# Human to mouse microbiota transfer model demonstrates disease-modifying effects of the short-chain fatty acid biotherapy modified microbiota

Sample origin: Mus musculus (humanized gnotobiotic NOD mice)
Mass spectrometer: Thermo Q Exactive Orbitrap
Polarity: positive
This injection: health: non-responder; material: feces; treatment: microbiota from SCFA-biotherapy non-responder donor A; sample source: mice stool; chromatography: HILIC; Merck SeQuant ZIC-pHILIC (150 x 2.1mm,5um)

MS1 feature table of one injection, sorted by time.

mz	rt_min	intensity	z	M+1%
184.0974	8.51	5.2e6	-	-
278.1392	8.51	1.6e6	-	-
310.0899	8.52	4.6e6	-	-
250.0936	8.52	2.7e6	-	-
373.2814	8.52	2.6e6	-	-
232.1080	8.52	2.0e6	-	-
415.1707	8.52	1.4e6	-	-
332.1975	8.52	1.2e6	-	-
328.1379	8.54	4.7e6	-	-
361.1703	8.54	1.3e6	-	-
319.1497	8.54	1.2e6	-	-
353.1360	8.54	1.1e6	-	-
320.1328	8.55	3.7e6	-	-
341.1344	8.55	2.2e6	-	-
157.0863	8.55	1.7e6	-	-
586.1773	8.55	1.3e6	-	-
366.1537	8.57	4.9e6	1	29
249.1165	8.57	3.0e6	-	-
195.0860	8.57	1.6e6	-	-
154.0867	8.57	1.4e6	-	-
441.1880	8.57	1.2e6	-	-
219.0976	8.57	1.2e6	-	-
201.1240	8.57	1.0e6	-	-
324.1584	8.58	2.3e6	-	-
277.1184	8.58	2.0e6	-	-
255.0976	8.58	1.2e6	-	-
268.1296	8.60	3.1e6	-	-
308.1622	8.60	2.5e6	-	-
351.1761	8.60	1.4e6	-	-
315.1706	8.60	1.3e6	-	-
421.1613	8.60	1.0e6	-	-
214.1192	8.61	5.2e6	-	-
289.1183	8.61	2.8e6	-	-
290.1368	8.61	1.3e6	-	-
750.8841	8.61	1.0e6	-	-
183.0657	8.61	1.0e6	-	-
334.1496	8.63	2.3e6	-	-
335.1240	8.63	1.5e6	-	-
238.1288	8.63	1.4e6	-	-
250.1188	8.63	1.3e6	-	-
701.4934	8.63	1.1e6	-	-
245.1227	8.63	1.1e6	-	-
129.0549	8.64	1.4e6	-	-
173.0927	8.64	1.3e6	-	-
517.2017	8.64	1.2e6	-	-
164.0922	8.64	1.1e6	-	-
309.1086	8.64	9.8e5	-	-
616.1868	8.66	3.0e6	-	-
287.1605	8.66	1.7e6	-	-
367.1868	8.66	1.4e6	-	-
338.1825	8.66	1.2e6	-	-
329.1706	8.66	1.1e6	-	-
118.0865	8.66	1.0e6	-	-
387.1562	8.66	1.0e6	-	-
170.0926	8.67	2.7e6	-	-
218.0488	8.67	1.7e6	-	-
429.1658	8.67	1.2e6	-	-
286.0923	8.67	1.2e6	-	-
286.1419	8.69	4.9e6	-	-
134.0814	8.69	3.4e6	-	-
184.0610	8.69	2.7e6	-	-
465.1890	8.69	1.4e6	-	-
355.1022	8.69	1.3e6	-	-
313.1766	8.69	1.1e6	-	-
427.1745	8.69	1.1e6	-	-
309.1812	8.69	1.0e6	-	-
216.0983	8.70	4.1e6	-	-
128.0708	8.70	2.3e6	-	-
180.0750	8.70	2.0e6	-	-
380.1553	8.70	1.3e6	-	-
197.1291	8.70	1.2e6	-	-
280.1548	8.72	2.6e6	-	-
203.0921	8.72	2.5e6	-	-
337.1553	8.72	2.4e6	-	-
188.0381	8.72	2.2e6	-	-
201.0958	8.72	1.7e6	-	-
359.1608	8.72	1.2e6	-	-
310.1772	8.72	1.1e6	-	-
283.1654	8.72	1.0e6	-	-
344.1977	8.75	1.5e6	-	-
115.0868	8.75	1.3e6	-	-
139.0393	8.75	1.1e6	-	-
205.0979	8.75	1.1e6	-	-
126.0916	8.77	1.7e6	-	-
185.0814	8.77	1.4e6	-	-
362.1820	8.78	3.8e6	-	-
216.0697	8.78	2.7e6	-	-
168.1024	8.78	1.3e6	-	-
326.1424	8.78	1.0e6	-	-
225.1237	8.80	4.6e6	-	-
281.0773	8.80	3.2e6	-	-
229.0983	8.80	2.9e6	-	-
503.2799	8.80	2.5e6	-	-
448.2181	8.80	1.7e6	-	-
396.1666	8.80	1.7e6	-	-
320.1132	8.80	1.3e6	-	-
196.1079	8.80	1.1e6	-	-
372.1653	8.80	1.0e6	-	-
262.0937	8.80	1.0e6	-	-
284.1489	8.81	4.9e6	-	-
435.2360	8.81	3.6e6	-	-
246.1454	8.81	3.4e6	-	-
215.1394	8.81	2.7e6	-	-
317.0810	8.81	1.5e6	-	-
252.1437	8.81	1.5e6	-	-
317.1350	8.81	1.3e6	-	-
251.1394	8.81	1.1e6	-	-
347.1939	8.81	1.0e6	-	-
382.1138	8.83	2.9e6	-	-
273.1173	8.83	2.8e6	-	-
168.0490	8.83	1.4e6	-	-
407.1919	8.83	1.2e6	-	-
221.0926	8.83	1.1e6	-	-
173.1008	8.84	1.7e6	-	-
361.1635	8.84	1.3e6	-	-
229.1438	8.84	1.0e6	-	-
211.1081	8.86	3.1e6	-	-
343.1519	8.86	3.0e6	-	-
410.1301	8.86	2.7e6	1	39
244.0988	8.86	1.7e6	-	-
394.1633	8.86	1.0e6	-	-
204.0444	8.87	1.6e6	-	-
465.2714	8.87	1.5e6	-	-
298.1412	8.87	1.2e6	-	-
242.1393	8.87	1.2e6	-	-
383.1815	8.89	1.9e6	-	-
123.0444	8.89	1.2e6	-	-
598.1773	8.89	1.0e6	-	-
204.0872	8.90	4.8e6	-	-
330.1183	8.90	2.6e6	-	-
279.0956	8.90	2.4e6	-	-
250.0715	8.90	1.0e6	-	-
385.1778	8.92	1.7e6	-	-
156.0772	8.92	1.4e6	-	-
318.0981	8.92	1.1e6	-	-
348.1651	8.92	9.9e5	-	-
238.0938	8.93	3.2e6	-	-
214.0713	8.93	1.9e6	-	-
421.1609	8.93	1.4e6	-	-
192.0775	8.93	1.2e6	-	-
300.1207	8.95	4.5e6	1	24
254.1242	8.95	3.7e6	-	-
327.1538	8.95	2.7e6	-	-
209.1025	8.95	2.5e6	-	-
136.0759	8.95	2.0e6	-	-
360.1290	8.95	1.5e6	-	-
268.1390	8.95	1.2e6	-	-
305.1502	8.95	1.1e6	-	-
171.0655	8.95	1.0e6	-	-
191.1115	8.95	1.0e6	-	-
323.1971	8.95	9.9e5	-	-
468.1866	8.96	1.2e6	-	-
201.0765	8.96	1.2e6	-	-
330.1824	8.96	1.1e6	-	-
299.1234	8.98	4.0e6	-	-
255.1453	8.98	1.3e6	-	-
304.0821	8.98	1.3e6	-	-
166.1078	8.99	2.1e6	-	-
246.1236	8.99	1.3e6	-	-
209.0926	8.99	1.3e6	-	-
284.1256	9.01	4.0e6	-	-
260.0926	9.01	2.5e6	-	-
344.1479	9.01	1.6e6	-	-
380.1813	9.01	1.1e6	-	-
207.0660	9.01	9.9e5	-	-
144.9825	9.02	1.2e6	-	-
226.0707	9.02	1.0e6	-	-
110.0715	9.02	1.0e6	-	-
230.0484	9.04	3.5e6	-	-
210.1131	9.04	3.0e6	-	-
301.1390	9.04	2.7e6	-	-
357.1823	9.04	1.7e6	-	-
149.0813	9.04	1.2e6	-	-
178.0869	9.04	1.1e6	-	-
99.0554	9.05	2.3e6	-	-
240.1348	9.05	1.8e6	-	-
333.1446	9.05	1.6e6	-	-
341.2631	9.05	1.1e6	-	-
210.0878	9.07	3.5e6	-	-
255.0978	9.07	1.7e6	-	-
248.0782	9.07	1.2e6	-	-
192.1024	9.07	1.1e6	-	-
234.0771	9.08	4.6e6	-	-
362.1443	9.08	1.9e6	-	-
394.1940	9.08	1.5e6	-	-
190.0717	9.08	1.3e6	-	-
423.1765	9.08	1.3e6	-	-
220.0823	9.08	1.1e6	-	-
308.1974	9.10	4.0e6	-	-
231.1139	9.10	2.9e6	-	-
114.0552	9.10	1.4e6	-	-
382.2086	9.10	1.3e6	-	-
234.1341	9.13	4.0e6	-	-
289.2126	9.13	3.7e6	-	-
117.0548	9.13	3.5e6	-	-
376.1595	9.13	2.5e6	-	-
220.1085	9.13	2.0e6	-	-
296.1623	9.13	1.9e6	-	-
586.1769	9.13	1.3e6	-	-
295.1592	9.13	1.3e6	-	-
